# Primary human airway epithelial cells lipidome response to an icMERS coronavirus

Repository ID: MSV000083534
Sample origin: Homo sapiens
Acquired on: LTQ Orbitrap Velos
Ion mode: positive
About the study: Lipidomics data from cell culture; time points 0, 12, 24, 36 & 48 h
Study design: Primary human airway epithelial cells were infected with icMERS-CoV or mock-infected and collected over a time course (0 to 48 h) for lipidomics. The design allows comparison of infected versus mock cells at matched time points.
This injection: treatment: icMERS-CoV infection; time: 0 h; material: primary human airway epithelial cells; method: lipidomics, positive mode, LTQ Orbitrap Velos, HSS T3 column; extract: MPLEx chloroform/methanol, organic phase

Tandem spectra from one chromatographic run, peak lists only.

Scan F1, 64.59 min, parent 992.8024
mz:282.1390 ab:47
mz:309.3529 ab:249
mz:406.4745 ab:56
mz:417.3098 ab:165
mz:433.3483 ab:99
mz:496.6608 ab:999
mz:498.6685 ab:758
mz:573.4559 ab:57
mz:588.5413 ab:59
mz:655.6306 ab:71
mz:669.5065 ab:56
mz:686.6448 ab:65
mz:711.2694 ab:51
mz:803.9996 ab:56
mz:833.7413 ab:59
mz:852.9012 ab:96
mz:875.9789 ab:53
mz:892.7686 ab:64
mz:895.8956 ab:79
mz:908.5825 ab:69
mz:934.9095 ab:49
mz:935.9923 ab:55
mz:957.8041 ab:48
mz:958.7004 ab:58
mz:960.0747 ab:56
mz:975.9230 ab:497
mz:976.9971 ab:198
mz:978.6381 ab:48

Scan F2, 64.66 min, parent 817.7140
mz:184.0185 ab:999
mz:632.6219 ab:132
mz:799.7701 ab:136

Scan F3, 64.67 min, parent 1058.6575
mz:429.3635 ab:211
mz:430.2013 ab:138
mz:431.3591 ab:164
mz:432.2701 ab:216
mz:564.6234 ab:129
mz:605.7964 ab:233
mz:606.6508 ab:868
mz:607.5815 ab:999
mz:608.1902 ab:128
mz:651.8884 ab:161
mz:696.2849 ab:145
mz:709.8303 ab:146
mz:749.8317 ab:159
mz:750.6644 ab:329
mz:751.6174 ab:165
mz:776.5746 ab:168
mz:803.8076 ab:200
mz:814.5820 ab:138
mz:841.8092 ab:163
mz:842.7203 ab:149
mz:845.8176 ab:130
mz:961.1667 ab:146
mz:963.5994 ab:221
mz:998.5518 ab:130
mz:1001.0975 ab:157
mz:1031.1952 ab:144
mz:1040.5967 ab:970
mz:1041.5419 ab:462

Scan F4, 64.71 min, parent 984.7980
mz:102.1275 ab:170
mz:106.8892 ab:93
mz:112.0842 ab:75
mz:170.8060 ab:88
mz:184.0728 ab:531
mz:195.0354 ab:220
mz:264.2685 ab:446
mz:280.2993 ab:184
mz:282.2783 ab:204
mz:292.2997 ab:999
mz:310.3094 ab:194
mz:394.1498 ab:83
mz:440.1559 ab:87
mz:512.2706 ab:85
mz:526.0574 ab:89
mz:527.4521 ab:98
mz:545.3388 ab:78
mz:811.6998 ab:78
mz:846.9520 ab:90

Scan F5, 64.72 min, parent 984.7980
mz:264.3029 ab:82
mz:282.2258 ab:999
mz:292.2722 ab:269
mz:310.3032 ab:374
mz:396.2552 ab:90
mz:561.6474 ab:163
mz:577.6096 ab:88
mz:589.7590 ab:76
mz:605.5963 ab:344
mz:642.7449 ab:705
mz:643.7286 ab:68
mz:644.7965 ab:104
mz:660.8114 ab:514
mz:661.6975 ab:103
mz:744.7596 ab:89
mz:790.7122 ab:165
mz:838.7596 ab:174
mz:839.8320 ab:185
mz:899.6674 ab:112
mz:921.9261 ab:66
mz:924.9082 ab:188
mz:926.0231 ab:94
mz:926.9340 ab:128
mz:949.1807 ab:113
mz:965.9393 ab:263
mz:966.9856 ab:542
mz:967.9065 ab:329
mz:975.8746 ab:88

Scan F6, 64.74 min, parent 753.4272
mz:340.0075 ab:196
mz:361.3668 ab:329
mz:379.3792 ab:999
mz:380.0078 ab:41
mz:697.6820 ab:42
mz:734.9988 ab:46
mz:736.3010 ab:430

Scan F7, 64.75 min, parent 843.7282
mz:184.0130 ab:987
mz:657.6288 ab:100
mz:658.6590 ab:999
mz:825.7739 ab:237

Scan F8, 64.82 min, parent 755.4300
mz:340.0340 ab:130
mz:341.1413 ab:86
mz:342.0262 ab:167
mz:361.4014 ab:341
mz:362.3972 ab:160
mz:363.4148 ab:275
mz:364.3327 ab:45
mz:379.4027 ab:999
mz:380.4010 ab:533
mz:381.4085 ab:731
mz:736.9473 ab:164
mz:738.3262 ab:807
mz:739.0704 ab:41

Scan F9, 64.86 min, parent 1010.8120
mz:406.4454 ab:417
mz:431.4524 ab:124
mz:432.4612 ab:175
mz:434.4279 ab:297
mz:490.3544 ab:147
mz:561.6997 ab:115
mz:589.6448 ab:141
mz:604.6353 ab:183
mz:605.6498 ab:216
mz:656.8306 ab:188
mz:668.8173 ab:642
mz:670.8765 ab:202
mz:673.7739 ab:283
mz:675.7573 ab:107
mz:686.8844 ab:454
mz:728.3781 ab:117
mz:848.9467 ab:168
mz:890.8090 ab:106
mz:923.9236 ab:207
mz:925.8673 ab:212
mz:951.3773 ab:130
mz:952.3247 ab:126
mz:974.9985 ab:189
mz:976.2540 ab:284
mz:977.1232 ab:284
mz:992.9249 ab:803
mz:993.9916 ab:999
mz:995.0132 ab:172

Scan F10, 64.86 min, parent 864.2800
mz:146.9814 ab:54
mz:184.0728 ab:72
mz:207.9975 ab:241
mz:237.0787 ab:999
mz:238.0791 ab:238
mz:239.0751 ab:233
mz:657.5809 ab:47
mz:680.6301 ab:196
mz:681.6346 ab:106
mz:804.6225 ab:75
mz:805.6288 ab:42

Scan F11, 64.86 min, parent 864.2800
mz:207.0521 ab:54
mz:207.9684 ab:105
mz:237.0382 ab:703
mz:238.0141 ab:285
mz:239.0193 ab:211
mz:311.2110 ab:127
mz:313.2017 ab:60
mz:355.1868 ab:57
mz:356.1192 ab:40
mz:371.1920 ab:50
mz:447.2614 ab:59
mz:461.2519 ab:49
mz:609.2092 ab:68
mz:657.7441 ab:108
mz:679.6866 ab:148
mz:680.8231 ab:41
mz:681.7202 ab:48
mz:683.3661 ab:48
mz:766.6924 ab:73
mz:776.5911 ab:51
mz:777.6578 ab:144
mz:803.7079 ab:40
mz:804.6948 ab:999
mz:805.7098 ab:681
mz:806.7102 ab:40
mz:845.8855 ab:40

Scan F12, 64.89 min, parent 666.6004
mz:341.3318 ab:289
mz:365.3419 ab:175
mz:630.7122 ab:84
mz:631.6520 ab:374
mz:648.0610 ab:146
mz:648.7275 ab:999
mz:649.6343 ab:160

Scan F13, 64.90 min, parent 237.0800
mz:116.9679 ab:488
mz:134.9784 ab:71
mz:195.0358 ab:999
mz:237.0826 ab:142

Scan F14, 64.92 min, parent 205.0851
mz:105.0732 ab:136
mz:117.0178 ab:51
mz:121.1077 ab:87
mz:135.1286 ab:216
mz:145.1058 ab:72
mz:147.0878 ab:70
mz:148.9448 ab:999
mz:149.9100 ab:116
mz:162.0639 ab:152
mz:164.0225 ab:251
mz:177.2144 ab:105
mz:187.1098 ab:237
mz:188.1519 ab:49

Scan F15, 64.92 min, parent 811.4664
mz:120.9655 ab:50
mz:124.9997 ab:61
mz:146.9815 ab:152
mz:184.0729 ab:999
mz:185.0766 ab:72
mz:207.9974 ab:112
mz:264.2687 ab:111
mz:265.2711 ab:59

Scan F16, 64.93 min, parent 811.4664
mz:184.0901 ab:170
mz:207.9596 ab:44
mz:390.2844 ab:94
mz:391.2662 ab:41
mz:392.2896 ab:190
mz:393.3196 ab:112
mz:419.1945 ab:86
mz:420.3801 ab:143
mz:421.4066 ab:82
mz:604.6827 ab:50
mz:626.7164 ab:53
mz:627.7058 ab:48
mz:628.6436 ab:118
mz:629.7092 ab:42
mz:630.7156 ab:95
mz:631.6521 ab:280
mz:633.7598 ab:42
mz:649.7414 ab:63
mz:670.7532 ab:40
mz:724.6315 ab:81
mz:751.6934 ab:118
mz:752.6055 ab:999
mz:753.4346 ab:47
mz:768.7133 ab:60
mz:792.9459 ab:70
mz:793.7712 ab:302
mz:794.7158 ab:73

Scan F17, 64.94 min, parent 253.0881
mz:59.0788 ab:245
mz:138.1241 ab:448
mz:140.1129 ab:231
mz:141.1176 ab:71
mz:153.1568 ab:329
mz:154.1997 ab:102
mz:178.1563 ab:129
mz:180.1710 ab:999
mz:181.1692 ab:568
mz:195.0485 ab:546
mz:196.2144 ab:607
mz:210.2144 ab:49
mz:211.0558 ab:111
mz:235.2249 ab:879
mz:236.2197 ab:235

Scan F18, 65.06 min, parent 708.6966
mz:95.0853 ab:44
mz:109.1014 ab:51
mz:184.0726 ab:61
mz:429.2581 ab:60
mz:443.2689 ab:69
mz:457.2878 ab:57
mz:471.3026 ab:95
mz:485.3173 ab:101
mz:499.3315 ab:66
mz:513.3512 ab:58
mz:527.3613 ab:50
mz:541.3785 ab:256
mz:597.4421 ab:999
mz:653.5042 ab:254

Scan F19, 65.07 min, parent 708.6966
mz:583.5107 ab:43
mz:597.4479 ab:90
mz:651.7034 ab:138
mz:653.5771 ab:999
mz:654.3604 ab:62
mz:664.3153 ab:58
mz:674.7458 ab:52
mz:690.7244 ab:82
mz:691.6761 ab:281
mz:692.7617 ab:126

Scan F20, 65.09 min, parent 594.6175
mz:239.2476 ab:381
mz:267.2620 ab:930
mz:267.9398 ab:67
mz:272.2744 ab:60
mz:295.3116 ab:999
mz:295.9612 ab:68
mz:300.3321 ab:130
mz:309.3532 ab:69
mz:310.3483 ab:73
mz:323.3499 ab:619
mz:328.3697 ab:212
mz:356.4023 ab:119
mz:576.7020 ab:598
mz:577.6433 ab:93

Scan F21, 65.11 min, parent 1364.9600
mz:603.4944 ab:263
mz:633.1343 ab:352
mz:655.8951 ab:397
mz:712.5872 ab:418
mz:788.5370 ab:285
mz:796.8325 ab:515
mz:827.7841 ab:668
mz:845.5208 ab:420
mz:894.9456 ab:399
mz:912.8496 ab:542
mz:1012.8944 ab:407
mz:1019.7745 ab:297
mz:1039.7606 ab:467
mz:1080.6466 ab:570
mz:1092.1167 ab:999
mz:1098.9410 ab:687
mz:1115.0773 ab:340
mz:1161.9944 ab:276
mz:1179.8407 ab:614
mz:1206.8489 ab:397
mz:1218.9142 ab:742
mz:1251.2510 ab:658
mz:1304.1638 ab:506
mz:1305.4612 ab:778
mz:1310.5017 ab:777
mz:1318.4200 ab:609
mz:1329.4491 ab:671
mz:1347.2186 ab:840

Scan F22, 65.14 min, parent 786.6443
mz:184.0729 ab:999
mz:364.2602 ab:48
mz:392.2920 ab:63
mz:395.3514 ab:356
mz:423.3826 ab:317

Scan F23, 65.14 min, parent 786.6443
mz:184.0144 ab:207
mz:364.2643 ab:723
mz:392.2904 ab:999
mz:395.3535 ab:320
mz:423.3931 ab:353
mz:768.7052 ab:303

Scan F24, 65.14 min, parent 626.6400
mz:95.0854 ab:48
mz:264.2680 ab:999
mz:266.2838 ab:90
mz:267.2870 ab:124
mz:268.2900 ab:50
mz:278.2838 ab:75
mz:284.2945 ab:144
mz:285.2978 ab:201
mz:286.3003 ab:80
mz:292.2992 ab:120
mz:340.3565 ab:45
mz:341.3596 ab:88
mz:342.3622 ab:51
mz:608.6222 ab:575

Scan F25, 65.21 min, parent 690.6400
mz:689.6241 ab:269
mz:690.2195 ab:5
mz:690.2727 ab:6
mz:690.3302 ab:7
mz:690.3811 ab:6
mz:690.4391 ab:7
mz:690.6348 ab:999
mz:690.8781 ab:8
mz:690.9291 ab:6
mz:690.9871 ab:7
mz:691.0407 ab:5

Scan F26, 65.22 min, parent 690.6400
mz:672.8259 ab:999

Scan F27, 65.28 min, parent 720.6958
mz:184.0729 ab:999
mz:264.2678 ab:82
mz:328.3213 ab:52
mz:423.3456 ab:50
mz:594.3723 ab:53
mz:702.6693 ab:75

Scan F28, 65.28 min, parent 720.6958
mz:184.0267 ab:200
mz:421.3600 ab:97
mz:423.3320 ab:122
mz:450.2541 ab:93
mz:451.2833 ab:116
mz:576.4557 ab:42
mz:577.4836 ab:141
mz:579.5486 ab:278
mz:580.4095 ab:96
mz:593.4213 ab:133
mz:594.3868 ab:222
mz:601.5709 ab:172
mz:644.7085 ab:298
mz:662.0009 ab:78
mz:662.6976 ab:570
mz:684.8616 ab:59
mz:685.8109 ab:74
mz:688.6873 ab:69
mz:701.6823 ab:61
mz:702.7382 ab:999
mz:703.6760 ab:450
mz:720.7020 ab:787

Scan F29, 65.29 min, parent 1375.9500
mz:573.6073 ab:258
mz:691.6698 ab:293
mz:710.4478 ab:252
mz:783.5330 ab:333
mz:789.5104 ab:257
mz:798.8110 ab:201
mz:800.5463 ab:324
mz:801.4598 ab:240
mz:824.5138 ab:196
mz:851.6815 ab:289
mz:865.8560 ab:314
mz:889.9495 ab:184
mz:891.6783 ab:413
mz:952.9889 ab:338
mz:954.2549 ab:179
mz:1007.4739 ab:222
mz:1016.7799 ab:536
mz:1027.0763 ab:307
mz:1047.9504 ab:479
mz:1055.9790 ab:277
mz:1071.8849 ab:299
mz:1137.9501 ab:395
mz:1173.0663 ab:547
mz:1188.9803 ab:195
mz:1236.9467 ab:181
mz:1243.3228 ab:293
mz:1328.1635 ab:283
mz:1357.8564 ab:999

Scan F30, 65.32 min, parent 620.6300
mz:252.2681 ab:113
mz:253.2716 ab:147
mz:254.2747 ab:43
mz:264.2682 ab:717
mz:265.2715 ab:999
mz:266.2748 ab:360
mz:282.2787 ab:155
mz:283.2821 ab:220
mz:284.2851 ab:86
mz:602.6180 ab:85
mz:620.6319 ab:453

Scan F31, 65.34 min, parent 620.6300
mz:264.3103 ab:290
mz:265.2985 ab:396
mz:266.2870 ab:150
mz:590.7141 ab:150
mz:601.7951 ab:103
mz:602.7181 ab:999

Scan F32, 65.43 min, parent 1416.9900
mz:547.5110 ab:123
mz:575.6733 ab:96
mz:689.5233 ab:72
mz:825.5488 ab:596
mz:843.5052 ab:789
mz:853.6033 ab:493
mz:869.5591 ab:54
mz:871.5800 ab:999
mz:1163.7881 ab:99

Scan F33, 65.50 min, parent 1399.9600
mz:547.7639 ab:148
mz:548.5331 ab:245
mz:549.5026 ab:271
mz:550.6641 ab:154
mz:575.5322 ab:208
mz:576.6223 ab:602
mz:577.5486 ab:394
mz:578.4952 ab:102
mz:761.7113 ab:55
mz:798.5535 ab:55
mz:804.5576 ab:87
mz:806.5779 ab:57
mz:821.4692 ab:294
mz:822.5586 ab:620
mz:823.5375 ab:999
mz:824.5560 ab:815
mz:825.5593 ab:635
mz:849.5734 ab:298
mz:850.5879 ab:237
mz:851.6052 ab:851
mz:852.5236 ab:950
mz:853.5334 ab:578
mz:876.9164 ab:91
mz:878.6296 ab:86
mz:1030.2906 ab:80
mz:1117.2437 ab:73
mz:1217.0834 ab:65
mz:1382.0686 ab:106

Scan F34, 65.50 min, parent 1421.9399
mz:95.0855 ab:61
mz:135.1167 ab:42
mz:237.2208 ab:61
mz:256.9582 ab:108
mz:274.9690 ab:999
mz:547.4720 ab:138
mz:573.4874 ab:314
mz:575.5025 ab:326
mz:601.5186 ab:135

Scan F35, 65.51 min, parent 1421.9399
mz:547.5385 ab:136
mz:573.5522 ab:341
mz:575.5726 ab:329
mz:601.5826 ab:144
mz:821.5193 ab:369
mz:831.5431 ab:43
mz:847.5350 ab:999
mz:848.8021 ab:81
mz:849.5314 ab:881
mz:875.5312 ab:448

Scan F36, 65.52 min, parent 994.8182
mz:308.3149 ab:186
mz:309.3500 ab:113
mz:336.2448 ab:90
mz:434.3961 ab:80
mz:485.4040 ab:77
mz:559.7150 ab:86
mz:600.6767 ab:98
mz:630.5956 ab:205
mz:657.6454 ab:155
mz:684.4427 ab:214
mz:713.6787 ab:131
mz:739.7179 ab:85
mz:850.2543 ab:99
mz:854.6974 ab:141
mz:855.6521 ab:77
mz:907.9865 ab:167
mz:908.7438 ab:82
mz:910.7327 ab:173
mz:917.7316 ab:140
mz:921.4968 ab:83
mz:922.1215 ab:81
mz:935.8784 ab:371
mz:936.8313 ab:127
mz:937.7898 ab:247
mz:949.8762 ab:104
mz:960.1610 ab:94
mz:977.8622 ab:999
mz:978.8761 ab:299

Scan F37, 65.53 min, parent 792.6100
mz:605.6524 ab:145
mz:606.6927 ab:211
mz:607.6646 ab:999
mz:612.7479 ab:46
mz:651.6945 ab:146
mz:668.8396 ab:116
mz:672.7484 ab:41
mz:691.7150 ab:68
mz:694.7739 ab:108
mz:732.7314 ab:76
mz:733.7053 ab:107
mz:734.8428 ab:42
mz:749.5773 ab:159
mz:762.6931 ab:147
mz:774.7412 ab:355
mz:775.7615 ab:62

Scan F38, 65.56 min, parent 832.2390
mz:149.0446 ab:329
mz:167.0551 ab:115
mz:184.0729 ab:410
mz:221.0840 ab:390
mz:225.0425 ab:197
mz:239.0945 ab:220
mz:281.0505 ab:278
mz:285.0090 ab:246
mz:299.0610 ab:467
mz:341.0169 ab:126
mz:344.9760 ab:103
mz:355.0695 ab:999
mz:359.0277 ab:289
mz:400.9840 ab:80
mz:415.0358 ab:223
mz:418.9937 ab:61
mz:429.0884 ab:59

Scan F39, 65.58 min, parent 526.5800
mz:507.7853 ab:999
mz:508.7742 ab:71

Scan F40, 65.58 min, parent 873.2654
mz:184.1248 ab:406
mz:185.0742 ab:81
mz:186.0430 ab:69
mz:591.0405 ab:61
mz:593.2810 ab:69
mz:599.7234 ab:79
mz:619.3160 ab:75
mz:687.7966 ab:999
mz:688.7606 ab:508
mz:741.6470 ab:43
mz:812.7766 ab:73
mz:813.8236 ab:111
mz:814.9583 ab:50
mz:829.9417 ab:57
mz:830.7981 ab:42
mz:843.1626 ab:43
mz:854.8965 ab:423
mz:855.8920 ab:216
mz:856.8409 ab:45
mz:865.1388 ab:48

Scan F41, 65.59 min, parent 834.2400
mz:149.0446 ab:570
mz:167.0551 ab:235
mz:184.0730 ab:194
mz:221.0840 ab:573
mz:222.0840 ab:130
mz:223.0799 ab:131
mz:225.0425 ab:293
mz:239.0946 ab:355
mz:281.0506 ab:356
mz:282.0511 ab:126
mz:283.0481 ab:120
mz:285.0091 ab:325
mz:286.0087 ab:102
mz:287.0061 ab:123
mz:299.0611 ab:577
mz:300.0621 ab:198
mz:301.0583 ab:262
mz:341.0162 ab:116
mz:344.9749 ab:118
mz:355.0696 ab:999
mz:356.0697 ab:510
mz:357.0669 ab:670
mz:359.0277 ab:279
mz:360.0279 ab:139
mz:361.0256 ab:207
mz:415.0355 ab:193
mz:416.0364 ab:111
mz:417.0336 ab:212

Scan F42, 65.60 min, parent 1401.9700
mz:576.7047 ab:461
mz:754.8042 ab:178
mz:768.9839 ab:209
mz:774.7999 ab:340
mz:782.0350 ab:263
mz:799.3477 ab:258
mz:809.7056 ab:645
mz:813.5758 ab:236
mz:815.7349 ab:311
mz:825.5375 ab:999
mz:837.8330 ab:181
mz:848.4052 ab:271
mz:849.5527 ab:296
mz:851.6655 ab:414
mz:854.3417 ab:672
mz:972.9895 ab:234
mz:1033.0573 ab:809
mz:1084.0831 ab:464
mz:1125.8391 ab:293
mz:1153.2422 ab:201
mz:1217.0884 ab:172
mz:1231.1926 ab:205
mz:1239.9232 ab:373
mz:1265.0287 ab:164
mz:1284.0232 ab:337
mz:1290.8035 ab:182
mz:1375.3303 ab:176
mz:1383.9501 ab:485

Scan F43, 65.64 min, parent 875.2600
mz:183.9672 ab:83
mz:256.9303 ab:62
mz:275.0548 ab:58
mz:424.3901 ab:69
mz:520.7324 ab:49
mz:555.5491 ab:60
mz:575.5685 ab:61
mz:601.6074 ab:999
mz:638.4297 ab:76
mz:689.9802 ab:84
mz:690.8008 ab:111
mz:733.6726 ab:82
mz:734.5249 ab:41
mz:740.0684 ab:64
mz:747.2792 ab:89
mz:774.8740 ab:43
mz:786.6848 ab:51
mz:812.7231 ab:67
mz:814.8156 ab:56
mz:816.0526 ab:51
mz:816.7650 ab:104
mz:826.9576 ab:59
mz:831.3363 ab:81
mz:840.3516 ab:167
mz:848.6145 ab:42
mz:856.8660 ab:139
mz:857.8717 ab:237
mz:867.1694 ab:50

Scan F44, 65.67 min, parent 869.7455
mz:184.0350 ab:999
mz:684.6637 ab:84
mz:728.7729 ab:41
mz:851.8062 ab:495

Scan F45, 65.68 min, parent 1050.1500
mz:524.5764 ab:498
mz:525.5797 ab:999
mz:526.5831 ab:492

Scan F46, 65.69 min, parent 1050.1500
mz:524.7036 ab:561
mz:525.6322 ab:999
mz:526.5868 ab:501

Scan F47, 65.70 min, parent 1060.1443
mz:431.3983 ab:50
mz:524.6602 ab:999
mz:536.6660 ab:316

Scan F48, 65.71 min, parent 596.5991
mz:282.2685 ab:49
mz:300.2830 ab:166
mz:312.3505 ab:300
mz:328.3261 ab:66
mz:340.3656 ab:999
mz:578.6726 ab:120

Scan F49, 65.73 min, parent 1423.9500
mz:95.0855 ab:66
mz:237.2211 ab:42
mz:256.9581 ab:103
mz:274.9688 ab:999
mz:275.9724 ab:94
mz:276.9730 ab:49
mz:547.4714 ab:43
mz:548.4748 ab:65
mz:573.4874 ab:108
mz:574.4905 ab:166
mz:575.4987 ab:176
mz:576.5058 ab:163
mz:577.5090 ab:77
mz:602.5216 ab:67

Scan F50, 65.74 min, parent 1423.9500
mz:547.5937 ab:82
mz:548.5693 ab:106
mz:549.5562 ab:56
mz:573.5662 ab:195
mz:574.5682 ab:306
mz:575.5816 ab:364
mz:576.5671 ab:300
mz:577.5958 ab:180
mz:601.5997 ab:74
mz:602.5944 ab:130
mz:603.6902 ab:56
mz:821.5378 ab:191
mz:822.5223 ab:336
mz:823.5281 ab:216
mz:831.6001 ab:56
mz:847.5878 ab:471
mz:848.5702 ab:851
mz:849.5626 ab:999
mz:850.5557 ab:876
mz:851.5498 ab:525
mz:875.5873 ab:178
mz:876.5902 ab:332
mz:877.5576 ab:255

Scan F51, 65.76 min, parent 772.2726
mz:149.0446 ab:601
mz:167.0551 ab:222
mz:184.0730 ab:244
mz:209.0112 ab:43
mz:221.0841 ab:999
mz:225.0425 ab:837
mz:227.0217 ab:54
mz:239.0946 ab:627
mz:281.0506 ab:262
mz:295.1027 ab:280
mz:299.0612 ab:493
mz:313.1132 ab:53
mz:355.0695 ab:127
mz:369.1213 ab:96
